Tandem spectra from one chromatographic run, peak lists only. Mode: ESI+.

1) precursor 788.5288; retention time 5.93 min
ABUNDANT (above 30% of base peak) at m/z 603.533; 647.503; 788.530.
LESS ABUNDANT (10-30%) at m/z 730.536.
LOW ABUNDANCE (below 10%) at m/z 184.073.

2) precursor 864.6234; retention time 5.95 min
ABUNDANT (above 30% of base peak) at m/z 806.568.
LESS ABUNDANT (10-30%) at m/z 184.073; 864.618.
LOW ABUNDANCE (below 10%) at m/z 604.534; 733.553; 846.623.

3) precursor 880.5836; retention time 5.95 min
ABUNDANT (above 30% of base peak) at m/z 603.532; 880.583.
LESS ABUNDANT (10-30%) at m/z 863.564.
LOW ABUNDANCE (below 10%) at m/z 184.074; 556.523; 577.521.

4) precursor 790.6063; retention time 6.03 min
ABUNDANT (above 30% of base peak) at m/z 732.552.
LESS ABUNDANT (10-30%) at m/z 184.073; 790.605.
LOW ABUNDANCE (below 10%) at m/z 369.350.

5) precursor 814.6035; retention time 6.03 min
ABUNDANT (above 30% of base peak) at m/z 629.539; 756.549.
LESS ABUNDANT (10-30%) at m/z 184.072.
LOW ABUNDANCE (below 10%) at m/z 341.301; 342.305; 343.309; 627.531; 628.524; 628.546; 673.510.

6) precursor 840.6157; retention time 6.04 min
ABUNDANT (above 30% of base peak) at m/z 782.567.
LESS ABUNDANT (10-30%) at m/z 184.073; 840.619.
LOW ABUNDANCE (below 10%) at m/z 651.527; 655.539; 655.571.

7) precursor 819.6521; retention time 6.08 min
ABUNDANT (above 30% of base peak) at m/z 732.548.
LESS ABUNDANT (10-30%) at m/z 184.073.
LOW ABUNDANCE (below 10%) at m/z 761.575; 766.544; 802.567.

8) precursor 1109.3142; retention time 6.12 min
ABUNDANT (above 30% of base peak) at m/z 732.549; 754.535; 1109.310.
LESS ABUNDANT (10-30%) at m/z 720.547.
LOW ABUNDANCE (below 10%) at m/z 184.074; 571.458; 695.454; 705.584; 705.602; 706.584; 727.556; 727.578; 728.559; 733.553; 755.526.

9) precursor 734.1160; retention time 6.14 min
ABUNDANT (above 30% of base peak) at m/z 184.074.
LESS ABUNDANT (10-30%) at m/z 185.076.
LOW ABUNDANCE (below 10%) at m/z 86.098; 125.000; 186.078; 731.216.

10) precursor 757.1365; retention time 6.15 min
ABUNDANT (above 30% of base peak) at m/z 184.073; 732.549; 733.558; 754.528; 755.536.
LOW ABUNDANCE (below 10%) at m/z 125.002; 185.077; 504.347; 522.358; 571.480; 572.471; 573.482; 597.483; 598.472; 695.442; 695.470; 721.468; 722.487.

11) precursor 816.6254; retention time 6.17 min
ABUNDANT (above 30% of base peak) at m/z 758.569.
LESS ABUNDANT (10-30%) at m/z 184.073; 816.616.
LOW ABUNDANCE (below 10%) at m/z 631.556; 733.557.

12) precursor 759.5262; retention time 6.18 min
ABUNDANT (above 30% of base peak) at m/z 184.073; 185.075.
LESS ABUNDANT (10-30%) at m/z 757.148.
LOW ABUNDANCE (below 10%) at m/z 86.098; 125.000; 166.063; 184.856; 184.963; 495.328; 523.360; 576.508.

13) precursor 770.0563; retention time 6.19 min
ABUNDANT (above 30% of base peak) at m/z 184.073; 758.567; 759.573.
LESS ABUNDANT (10-30%) at m/z 721.474; 770.065.
LOW ABUNDANCE (below 10%) at m/z 146.982; 504.344; 597.483; 598.489; 627.525; 722.472; 733.578; 768.098.

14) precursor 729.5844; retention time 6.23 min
ABUNDANT (above 30% of base peak) at m/z 588.505; 729.582.
LESS ABUNDANT (10-30%) at m/z 184.074.
LOW ABUNDANCE (below 10%) at m/z 587.504; 603.526.

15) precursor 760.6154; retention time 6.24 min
ABUNDANT (above 30% of base peak) at m/z 184.073; 185.076; 186.078.
LESS ABUNDANT (10-30%) at m/z 758.144.
LOW ABUNDANCE (below 10%) at m/z 86.099; 125.000; 619.529.

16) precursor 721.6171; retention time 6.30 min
ABUNDANT (above 30% of base peak) at m/z 184.073; 578.521.
LESS ABUNDANT (10-30%) at m/z 185.077.
LOW ABUNDANCE (below 10%) at m/z 186.076; 577.520; 704.522.

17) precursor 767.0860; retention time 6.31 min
ABUNDANT (above 30% of base peak) at m/z 758.562.
LESS ABUNDANT (10-30%) at m/z 184.072; 625.516; 626.522.
LOW ABUNDANCE (below 10%) at m/z 624.518; 732.544; 746.573.

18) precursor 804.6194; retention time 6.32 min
ABUNDANT (above 30% of base peak) at m/z 746.565.
LESS ABUNDANT (10-30%) at m/z 184.072.
LOW ABUNDANCE (below 10%) at m/z 649.509.

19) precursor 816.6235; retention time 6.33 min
ABUNDANT (above 30% of base peak) at m/z 758.567.
LESS ABUNDANT (10-30%) at m/z 184.072.
LOW ABUNDANCE (below 10%) at m/z 631.555; 675.529.

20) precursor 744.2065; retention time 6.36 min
ABUNDANT (above 30% of base peak) at m/z 184.071; 601.506; 602.519; 603.516.
LESS ABUNDANT (10-30%) at m/z 313.273; 315.283; 575.489; 575.509; 602.493.
LOW ABUNDANCE (below 10%) at m/z 170.056; 185.071; 185.081; 314.287; 339.276; 549.487; 600.520; 742.178; 742.263.

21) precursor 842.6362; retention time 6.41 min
ABUNDANT (above 30% of base peak) at m/z 784.582.
LESS ABUNDANT (10-30%) at m/z 184.073; 842.632.

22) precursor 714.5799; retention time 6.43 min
ABUNDANT (above 30% of base peak) at m/z 534.522; 696.576; 714.589.
LESS ABUNDANT (10-30%) at m/z 264.268; 278.284; 516.514; 573.486.
LOW ABUNDANCE (below 10%) at m/z 184.076; 250.258; 266.284; 282.272; 282.289; 341.297; 504.513; 518.520; 552.531; 679.547; 696.637.

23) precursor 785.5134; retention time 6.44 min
ABUNDANT (above 30% of base peak) at m/z 184.073; 185.076.
LESS ABUNDANT (10-30%) at m/z 783.079.
LOW ABUNDANCE (below 10%) at m/z 86.098; 125.000.

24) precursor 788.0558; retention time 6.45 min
ABUNDANT (above 30% of base peak) at m/z 184.074; 185.077.
LESS ABUNDANT (10-30%) at m/z 186.078; 647.500; 785.585.
LOW ABUNDANCE (below 10%) at m/z 125.001; 187.079; 603.527; 745.493; 772.564; 773.578; 773.607; 784.592; 785.619.

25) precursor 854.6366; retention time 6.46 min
ABUNDANT (above 30% of base peak) at m/z 626.518; 767.542; 796.588; 854.637.
LESS ABUNDANT (10-30%) at m/z 184.072.
LOW ABUNDANCE (below 10%) at m/z 625.510; 625.540; 655.558; 766.534.

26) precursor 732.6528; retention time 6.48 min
ABUNDANT (above 30% of base peak) at m/z 184.073.
LESS ABUNDANT (10-30%) at m/z 185.076.
LOW ABUNDANCE (below 10%) at m/z 125.000; 714.595; 730.261.

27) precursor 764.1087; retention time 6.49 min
ABUNDANT (above 30% of base peak) at m/z 579.542; 623.502; 734.563.
LESS ABUNDANT (10-30%) at m/z 184.071; 623.530; 734.541.
LOW ABUNDANCE (below 10%) at m/z 119.087; 164.008; 185.078; 496.339; 578.504; 601.504; 625.509; 625.543; 734.612.

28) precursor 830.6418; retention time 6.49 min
ABUNDANT (above 30% of base peak) at m/z 772.581; 830.631.
LESS ABUNDANT (10-30%) at m/z 184.072.
LOW ABUNDANCE (below 10%) at m/z 602.520; 629.552; 630.531; 630.553; 647.504; 771.464; 771.519; 813.585.

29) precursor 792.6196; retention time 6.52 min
ABUNDANT (above 30% of base peak) at m/z 651.533; 734.569.
LESS ABUNDANT (10-30%) at m/z 184.073.
LOW ABUNDANCE (below 10%) at m/z 607.554.

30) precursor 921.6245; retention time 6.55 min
ABUNDANT (above 30% of base peak) at m/z 644.567.
LESS ABUNDANT (10-30%) at m/z 643.562; 904.603.
LOW ABUNDANCE (below 10%) at m/z 184.073; 345.079; 355.322; 577.516; 734.559; 800.514; 800.544; 834.579; 834.613; 904.542.

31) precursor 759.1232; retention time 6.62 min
ABUNDANT (above 30% of base peak) at m/z 184.074.
LOW ABUNDANCE (below 10%) at m/z 125.000; 185.077; 735.596.

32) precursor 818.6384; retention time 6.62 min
ABUNDANT (above 30% of base peak) at m/z 760.584.
LESS ABUNDANT (10-30%) at m/z 184.074; 818.630.

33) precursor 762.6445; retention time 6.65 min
ABUNDANT (above 30% of base peak) at m/z 184.073; 185.076; 186.078.
LESS ABUNDANT (10-30%) at m/z 760.156.
LOW ABUNDANCE (below 10%) at m/z 86.098; 125.001; 497.344.

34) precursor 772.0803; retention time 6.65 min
ABUNDANT (above 30% of base peak) at m/z 184.074; 760.586; 761.587.
LESS ABUNDANT (10-30%) at m/z 723.494.
LOW ABUNDANCE (below 10%) at m/z 185.080; 504.338; 575.505; 577.508; 593.491; 599.495; 599.524; 600.484; 600.512; 628.541; 630.542; 724.487; 724.521; 762.601.

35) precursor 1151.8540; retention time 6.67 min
ABUNDANT (above 30% of base peak) at m/z 760.579; 761.589; 782.568; 783.564; 1151.855.
LESS ABUNDANT (10-30%) at m/z 184.073; 723.504.
LOW ABUNDANCE (below 10%) at m/z 724.493; 748.586; 749.589; 783.613.

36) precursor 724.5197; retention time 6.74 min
ABUNDANT (above 30% of base peak) at m/z 361.275; 724.527.
LESS ABUNDANT (10-30%) at m/z 364.261; 583.511.
LOW ABUNDANCE (below 10%) at m/z 129.053; 175.140; 266.283; 279.272; 363.282; 438.288; 484.273; 583.542; 706.541.

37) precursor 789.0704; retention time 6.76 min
ABUNDANT (above 30% of base peak) at m/z 184.073; 185.076.
LESS ABUNDANT (10-30%) at m/z 186.077.
LOW ABUNDANCE (below 10%) at m/z 124.999; 786.088.

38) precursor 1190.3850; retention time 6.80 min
ABUNDANT (above 30% of base peak) at m/z 786.603; 808.579; 1190.384.
LESS ABUNDANT (10-30%) at m/z 774.605.
LOW ABUNDANCE (below 10%) at m/z 184.072; 625.505; 749.512; 760.585; 787.610; 809.585; 810.604; 811.625.

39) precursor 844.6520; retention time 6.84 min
ABUNDANT (above 30% of base peak) at m/z 786.599.
LESS ABUNDANT (10-30%) at m/z 184.073; 844.652.

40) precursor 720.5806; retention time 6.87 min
ABUNDANT (above 30% of base peak) at m/z 579.524; 720.573.
LESS ABUNDANT (10-30%) at m/z 184.072; 578.520.
LOW ABUNDANCE (below 10%) at m/z 577.516; 605.546.

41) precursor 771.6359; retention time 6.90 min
ABUNDANT (above 30% of base peak) at m/z 630.543.
LESS ABUNDANT (10-30%) at m/z 184.072; 628.536; 629.539.
LOW ABUNDANCE (below 10%) at m/z 340.293; 341.299; 342.303.

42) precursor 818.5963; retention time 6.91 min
ABUNDANT (above 30% of base peak) at m/z 677.549.
LESS ABUNDANT (10-30%) at m/z 760.580.
LOW ABUNDANCE (below 10%) at m/z 184.073; 633.576.

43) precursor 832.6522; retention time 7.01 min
ABUNDANT (above 30% of base peak) at m/z 774.599; 832.642.
LESS ABUNDANT (10-30%) at m/z 184.073.
LOW ABUNDANCE (below 10%) at m/z 691.563.

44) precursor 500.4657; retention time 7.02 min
ABUNDANT (above 30% of base peak) at m/z 281.245; 343.290; 483.435; 500.468.
LESS ABUNDANT (10-30%) at m/z 135.121; 219.211; 237.223; 343.272.
LOW ABUNDANCE (below 10%) at m/z 95.087; 121.104; 281.276.

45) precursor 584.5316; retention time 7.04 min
ABUNDANT (above 30% of base peak) at m/z 312.261; 549.477.
LESS ABUNDANT (10-30%) at m/z 311.259; 313.264.
LOW ABUNDANCE (below 10%) at m/z 284.228; 285.234; 286.245; 338.279; 339.285; 340.294; 341.284; 341.297; 547.467; 548.467; 567.488.

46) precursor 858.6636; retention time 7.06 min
ABUNDANT (above 30% of base peak) at m/z 800.611.
LESS ABUNDANT (10-30%) at m/z 184.072; 858.660.
LOW ABUNDANCE (below 10%) at m/z 675.525; 799.521.

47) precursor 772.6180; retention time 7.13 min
ABUNDANT (above 30% of base peak) at m/z 631.557; 772.607.
LESS ABUNDANT (10-30%) at m/z 184.074.
LOW ABUNDANCE (below 10%) at m/z 603.534; 629.541; 630.556.

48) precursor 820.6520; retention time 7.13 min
ABUNDANT (above 30% of base peak) at m/z 679.566; 762.599.
LESS ABUNDANT (10-30%) at m/z 184.074.
LOW ABUNDANCE (below 10%) at m/z 393.335.

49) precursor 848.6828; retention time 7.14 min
ABUNDANT (above 30% of base peak) at m/z 790.619.
LESS ABUNDANT (10-30%) at m/z 184.074; 789.617.
LOW ABUNDANCE (below 10%) at m/z 185.078; 629.554; 765.616.

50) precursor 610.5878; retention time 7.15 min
ABUNDANT (above 30% of base peak) at m/z 312.262; 575.491; 610.579.
LESS ABUNDANT (10-30%) at m/z 311.256; 313.262; 337.276; 338.277; 339.280; 593.503.
LOW ABUNDANCE (below 10%) at m/z 59.062; 237.223; 238.222; 247.239; 310.243; 340.288; 341.298; 573.478.

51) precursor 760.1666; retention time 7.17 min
ABUNDANT (above 30% of base peak) at m/z 184.073.
LESS ABUNDANT (10-30%) at m/z 618.550.
LOW ABUNDANCE (below 10%) at m/z 185.076; 619.552.

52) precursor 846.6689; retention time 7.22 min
ABUNDANT (above 30% of base peak) at m/z 788.615.
LESS ABUNDANT (10-30%) at m/z 184.073; 846.666.
LOW ABUNDANCE (below 10%) at m/z 705.582.

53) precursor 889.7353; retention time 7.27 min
ABUNDANT (above 30% of base peak) at m/z 184.073; 788.613.
LESS ABUNDANT (10-30%) at m/z 789.614.
LOW ABUNDANCE (below 10%) at m/z 185.076.

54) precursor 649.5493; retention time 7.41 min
ABUNDANT (above 30% of base peak) at m/z 649.549.
LESS ABUNDANT (10-30%) at m/z 59.063; 548.544.
LOW ABUNDANCE (below 10%) at m/z 167.113; 262.256; 264.272; 285.241; 313.279; 339.289; 530.530; 530.545; 549.482; 614.560; 631.527; 631.605; 632.517; 632.577.

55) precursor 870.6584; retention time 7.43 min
ABUNDANT (above 30% of base peak) at m/z 810.538; 812.619; 870.650.
LESS ABUNDANT (10-30%) at m/z 184.073; 685.613.
LOW ABUNDANCE (below 10%) at m/z 485.233; 591.500; 767.478; 767.512; 811.574.

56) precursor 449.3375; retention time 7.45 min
ABUNDANT (above 30% of base peak) at m/z 59.063; 449.335.
LOW ABUNDANCE (below 10%) at m/z 419.315.

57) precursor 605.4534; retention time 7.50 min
ABUNDANT (above 30% of base peak) at m/z 279.113; 335.176; 605.458.
LESS ABUNDANT (10-30%) at m/z 215.144; 223.051; 271.205; 549.250.
LOW ABUNDANCE (below 10%) at m/z 193.039; 205.040; 213.163; 241.060; 297.126; 343.088; 361.098; 417.157; 437.126; 493.187; 587.506.

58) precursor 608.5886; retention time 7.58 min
ABUNDANT (above 30% of base peak) at m/z 339.289; 440.207; 496.270; 552.333; 573.486.
LESS ABUNDANT (10-30%) at m/z 313.271; 384.139; 439.201; 495.267; 551.329.
LOW ABUNDANCE (below 10%) at m/z 309.245; 311.260; 327.082; 328.081; 341.301; 341.318; 383.139; 591.497.

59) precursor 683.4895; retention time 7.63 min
ABUNDANT (above 30% of base peak) at m/z 666.462.
LESS ABUNDANT (10-30%) at m/z 554.339; 610.399; 683.494.
LOW ABUNDANCE (below 10%) at m/z 496.267; 497.269; 498.276; 553.335; 609.397; 665.437; 665.470.

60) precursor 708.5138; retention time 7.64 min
ABUNDANT (above 30% of base peak) at m/z 663.453; 708.517.
LESS ABUNDANT (10-30%) at m/z 495.262; 551.322; 607.375; 607.398.
LOW ABUNDANCE (below 10%) at m/z 383.139; 439.204; 566.531; 567.544; 567.567; 673.564; 690.608; 706.275.

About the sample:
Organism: Homo sapiens
Strain: HuH-7_Lok
Genotype: LOC antisense knockdown
Treatment: BSA-oleic acid
Material: cells
Method: positive mode QTOF
Medium: delipidated serum DMEM
Dose: 200 uM
Time: 24 hours
Data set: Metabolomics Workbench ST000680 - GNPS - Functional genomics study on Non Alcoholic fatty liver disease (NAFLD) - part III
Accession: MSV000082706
